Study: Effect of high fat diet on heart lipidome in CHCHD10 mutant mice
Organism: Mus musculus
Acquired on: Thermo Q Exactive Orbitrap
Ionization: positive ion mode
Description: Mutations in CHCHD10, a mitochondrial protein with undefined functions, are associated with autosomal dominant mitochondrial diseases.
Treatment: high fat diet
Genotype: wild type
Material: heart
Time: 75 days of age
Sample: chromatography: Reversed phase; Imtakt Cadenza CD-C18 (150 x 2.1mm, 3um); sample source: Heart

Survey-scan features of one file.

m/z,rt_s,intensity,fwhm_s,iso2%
909.5455,934,7.0e5,13,-
1046.6591,934,5.1e5,13,24
1189.6856,934,4.6e5,15,40
807.4552,934,3.4e5,11,-
876.4560,934,3.2e5,12,-
576.4665,935,1.7e6,20,7
904.5867,935,1.6e6,13,19
1167.7030,935,1.5e6,13,45
627.5341,935,1.1e6,13,-
564.4286,935,1.1e6,16,-
792.4837,935,9.3e5,13,-
887.5614,935,6.2e5,13,-
589.4607,935,3.7e5,18,-
742.5558,935,3.6e5,12,-
585.3584,935,3.0e5,15,-
554.3924,936,6.6e5,18,-
1197.7456,937,9.0e5,13,-
750.5042,938,7.7e5,11,25
895.5297,938,7.1e5,12,-
569.3631,938,5.7e5,22,-
592.4602,938,5.5e5,16,-
575.4449,938,4.6e5,22,-
569.3843,938,4.2e5,18,-
814.5364,940,6.0e6,12,28
601.5185,940,2.4e6,25,-
822.5990,940,1.7e6,16,19
795.5157,940,1.2e6,19,-
890.5737,940,1.2e6,14,-
613.5185,940,1.1e6,12,12
810.5370,940,7.3e5,12,27
773.5321,940,6.3e5,15,-
838.5710,940,4.1e5,9,-
565.4319,940,3.9e5,16,-
852.4942,940,3.2e5,11,-
710.5926,940,3.0e5,15,-
816.5884,941,6.5e6,13,13
836.5160,941,1.1e6,11,-
728.6036,941,6.2e5,15,17
1181.7508,942,3.9e6,14,29
714.5063,942,8.6e5,11,9
1163.7407,942,3.0e5,12,-
802.4773,943,2.0e6,11,16
809.4900,943,5.9e5,12,-
777.6113,943,4.1e5,9,-
777.5352,945,6.0e6,13,-
740.5582,945,1.9e6,12,-
799.5174,945,1.1e6,12,26
746.5120,947,1.6e6,14,-
880.5813,947,1.5e6,12,-
793.5085,947,8.4e5,12,-
623.5022,947,5.6e5,13,-
778.5373,948,5.5e6,13,-
794.5119,948,9.3e5,9,-
750.5626,948,8.3e5,11,-
896.5585,948,3.6e5,7,-
768.4928,948,3.1e5,9,-
826.5946,949,2.5e6,10,12
820.5838,949,2.2e6,12,-
754.5499,949,2.1e6,13,-
339.2889,949,1.5e6,9,-
764.5539,949,1.4e6,6,-
775.5447,949,1.0e6,7,-
800.5787,949,6.0e5,7,-
798.5042,949,4.8e5,8,-
848.5750,949,3.5e5,5,-
776.5577,950,5.9e6,9,-
870.5382,950,5.1e6,7,24
832.6660,950,2.0e6,7,-
812.5152,950,1.9e6,8,-
836.5967,950,1.7e6,8,-
939.5423,950,1.5e6,7,-
797.5282,950,1.0e6,7,-
767.5728,950,1.0e6,7,-
926.5711,950,8.5e5,7,-
714.5425,950,4.7e5,9,-
922.5485,950,4.3e5,6,-
776.5225,951,4.0e6,14,-
913.5245,951,1.9e6,5,-
766.5704,954,1.8e6,9,-
447.1168,954,8.4e5,12,-
462.1456,955,4.5e6,14,-
818.5623,955,2.0e6,6,-
429.0882,955,1.1e6,15,-
445.1195,956,4.7e6,13,-
446.1198,956,2.4e6,8,-
807.4465,957,3.7e6,11,-
601.5193,958,3.0e6,11,-
422.7617,959,8.5e5,10,-
791.5761,960,3.7e6,18,-
464.1437,960,9.0e5,13,-
818.0543,962,2.6e6,17,-
742.5621,964,6.5e6,11,-
790.5732,964,5.4e6,15,-
627.5346,965,2.1e6,15,-
569.5413,966,2.4e6,8,-
765.5598,967,1.4e6,15,-
816.5894,969,1.9e6,8,-
896.5602,969,1.5e6,6,-
831.5591,970,1.7e6,8,-
757.5544,972,3.8e6,16,-
